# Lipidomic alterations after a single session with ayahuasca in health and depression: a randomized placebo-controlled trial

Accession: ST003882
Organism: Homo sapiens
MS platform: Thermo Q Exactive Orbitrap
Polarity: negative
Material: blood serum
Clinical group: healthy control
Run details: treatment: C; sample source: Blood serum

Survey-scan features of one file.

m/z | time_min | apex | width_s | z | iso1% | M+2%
385.1505 | 0.77 | 2.4e5 | 4 | - | - | -
358.8405 | 0.77 | 2.3e5 | 4 | - | - | -
296.8498 | 0.77 | 2.3e5 | 4 | - | - | -
273.0982 | 0.77 | 2.3e5 | 5 | - | - | -
243.1601 | 0.77 | 2.0e5 | 7 | - | - | -
460.7636 | 0.77 | 1.8e5 | 4 | - | - | -
257.1398 | 0.77 | 1.8e5 | 7 | - | - | -
194.0458 | 0.77 | 1.8e5 | 4 | - | - | -
241.0719 | 0.77 | 1.7e5 | 6 | - | - | -
182.0458 | 0.77 | 1.6e5 | 7 | - | - | -
188.0563 | 0.77 | 1.5e5 | 3 | - | - | -
468.6905 | 0.77 | 1.2e5 | 5 | - | - | -
285.1344 | 0.77 | 1.2e5 | 13 | - | - | -
317.1242 | 0.77 | 1.1e5 | 6 | - | - | -
320.8286 | 0.77 | 1.1e5 | 4 | - | - | -
215.0562 | 0.77 | 1.1e5 | 4 | - | - | -
398.9609 | 0.77 | 1.0e5 | 3 | - | - | -
296.8121 | 0.77 | 9.5e4 | 4 | - | - | -
261.0979 | 0.77 | 9.3e4 | 4 | - | - | -
205.0718 | 0.77 | 9.3e4 | 4 | - | - | -
313.1292 | 0.77 | 8.7e4 | 8 | - | - | -
245.1029 | 0.78 | 5.0e5 | 4 | - | - | -
188.0352 | 0.78 | 4.3e5 | 6 | - | - | -
178.0510 | 0.78 | 4.2e5 | 4 | - | - | -
351.1214 | 0.78 | 3.8e5 | 3 | - | - | -
294.8149 | 0.78 | 3.5e5 | 4 | - | - | -
182.0320 | 0.78 | 3.4e5 | 5 | - | - | -
292.8181 | 0.78 | 3.3e5 | 4 | - | - | -
136.8632 | 0.78 | 3.2e5 | 6 | - | - | -
268.8009 | 0.78 | 3.2e5 | 4 | - | - | -
215.0924 | 0.78 | 3.1e5 | 7 | - | - | -
227.0924 | 0.78 | 3.0e5 | 5 | - | - | -
231.0873 | 0.78 | 3.0e5 | 6 | - | - | -
159.0662 | 0.78 | 2.9e5 | 10 | - | - | -
220.9414 | 0.78 | 2.8e5 | 5 | - | - | -
238.8912 | 0.78 | 2.7e5 | 4 | - | - | -
222.9384 | 0.78 | 2.6e5 | 4 | - | - | -
413.2006 | 0.78 | 2.6e5 | 4 | - | - | -
235.0612 | 0.78 | 2.5e5 | 4 | - | - | -
147.0299 | 0.78 | 2.4e5 | 7 | - | - | -
219.0874 | 0.78 | 2.2e5 | 4 | - | - | -
229.1080 | 0.78 | 2.1e5 | 5 | - | - | -
273.1344 | 0.78 | 2.1e5 | 7 | - | - | -
243.1237 | 0.78 | 2.0e5 | 9 | - | - | -
178.8976 | 0.78 | 2.0e5 | 6 | - | - | -
270.7979 | 0.78 | 1.9e5 | 5 | - | - | -
792.5310 | 0.78 | 1.8e5 | 5 | 1 | 56 | -
157.0505 | 0.78 | 1.8e5 | 7 | - | - | -
376.7903 | 0.78 | 1.7e5 | 5 | - | - | -
289.1294 | 0.78 | 1.7e5 | 7 | - | - | -
266.8884 | 0.78 | 1.6e5 | 3 | - | - | -
233.1029 | 0.78 | 1.6e5 | 5 | - | - | -
159.0299 | 0.78 | 1.6e5 | 4 | - | - | -
705.3326 | 0.78 | 1.4e5 | 4 | - | - | -
246.9051 | 0.78 | 1.4e5 | 4 | - | - | -
378.7873 | 0.78 | 1.4e5 | 4 | - | - | -
191.0560 | 0.78 | 1.3e5 | 7 | - | - | -
224.9796 | 0.78 | 1.3e5 | 4 | - | - | -
213.1133 | 0.78 | 1.3e5 | 9 | - | - | -
167.9972 | 0.78 | 1.2e5 | 4 | - | - | -
257.1760 | 0.78 | 1.2e5 | 7 | - | - | -
269.1396 | 0.78 | 1.2e5 | 8 | - | - | -
275.0561 | 0.78 | 1.1e5 | 4 | - | - | -
319.1397 | 0.78 | 1.1e5 | 7 | - | - | -
299.1136 | 0.78 | 1.1e5 | 4 | - | - | -
197.0819 | 0.78 | 1.1e5 | 12 | - | - | -
275.1139 | 0.78 | 1.0e5 | 4 | - | - | -
231.0508 | 0.78 | 1.0e5 | 4 | - | - | -
195.8110 | 0.78 | 9.8e4 | 4 | - | - | -
179.0713 | 0.78 | 9.2e4 | 7 | - | - | -
347.1712 | 0.78 | 8.9e4 | 4 | - | - | -
552.6635 | 0.78 | 8.7e4 | 4 | - | - | -
397.2053 | 0.80 | 5.2e5 | 4 | - | - | -
445.2079 | 0.80 | 4.2e5 | 4 | - | - | -
171.0662 | 0.80 | 2.8e5 | 5 | - | - | -
143.0349 | 0.80 | 2.7e5 | 5 | - | - | -
217.1080 | 0.80 | 1.9e5 | 9 | - | - | -
575.2706 | 0.80 | 1.9e5 | 5 | - | - | -
243.0696 | 0.80 | 1.8e5 | 4 | - | - | -
266.8040 | 0.80 | 1.8e5 | 4 | - | - | -
350.7764 | 0.80 | 1.8e5 | 4 | - | - | -
198.9757 | 0.80 | 1.6e5 | 7 | - | - | -
194.9555 | 0.80 | 1.5e5 | 5 | - | - | -
443.1923 | 0.80 | 1.5e5 | 4 | - | - | -
410.7322 | 0.80 | 1.5e5 | 4 | - | - | -
253.1444 | 0.80 | 1.4e5 | 11 | - | - | -
175.0610 | 0.80 | 1.3e5 | 7 | - | - | -
473.1928 | 0.80 | 1.3e5 | 5 | - | - | -
237.0768 | 0.80 | 1.1e5 | 4 | - | - | -
196.9657 | 0.80 | 9.8e4 | 4 | - | - | -
208.8454 | 0.80 | 9.5e4 | 3 | - | - | -
357.0076 | 0.80 | 9.2e4 | 7 | - | - | -
345.1554 | 0.80 | 8.2e4 | 18 | - | - | -
201.0769 | 0.81 | 3.4e5 | 10 | - | - | -
181.0506 | 0.81 | 3.3e5 | 5 | - | - | -
206.9436 | 0.81 | 2.2e5 | 5 | - | - | -
301.1292 | 0.81 | 2.0e5 | 4 | - | - | -
137.0244 | 0.81 | 1.9e5 | 7 | - | - | -
395.1899 | 0.81 | 1.7e5 | 5 | - | - | -
335.0494 | 0.81 | 1.5e5 | 4 | - | - | -
